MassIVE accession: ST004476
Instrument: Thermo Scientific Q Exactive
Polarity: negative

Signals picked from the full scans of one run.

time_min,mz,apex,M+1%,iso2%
3.96,273.000,8.7e4,-,-
3.96,215.067,8.2e4,-,-
3.96,204.087,6.5e4,-,-
3.96,142.051,5.7e4,-,-
3.96,278.000,5.3e4,-,-
3.96,217.083,4.7e4,-,-
3.96,244.130,4.6e4,-,-
3.97,362.106,3.7e5,15,-
3.97,74.024,3.5e5,-,-
3.97,344.098,1.3e5,-,-
3.97,286.141,1.2e5,-,-
3.97,521.033,1.2e5,-,-
3.97,112.040,1.2e5,-,-
3.97,474.095,1.1e5,-,-
3.97,181.029,1.0e5,-,-
3.97,418.000,7.7e4,-,-
3.97,229.083,7.0e4,-,-
3.97,396.018,7.0e4,-,-
3.97,201.088,6.8e4,-,-
3.97,259.118,6.3e4,-,-
3.97,487.120,5.6e4,-,-
3.97,612.135,5.0e4,-,-
3.97,148.063,4.4e4,-,-
3.98,175.025,2.9e5,-,-
3.98,129.032,1.1e5,-,-
3.98,175.061,1.1e5,-,-
3.98,177.040,7.8e4,-,-
3.98,336.996,7.8e4,-,-
3.98,215.129,7.3e4,-,-
3.98,137.905,7.2e4,-,-
3.98,207.026,6.8e4,-,-
3.99,126.020,3.3e5,-,-
3.99,139.051,6.8e4,-,-
3.99,154.942,4.9e4,-,-
4.00,181.014,2.9e5,-,-
4.00,125.004,1.4e5,-,-
4.00,374.036,6.7e4,-,-
4.00,159.077,5.9e4,-,-
4.00,100.040,5.4e4,-,-
4.00,125.014,5.1e4,-,-
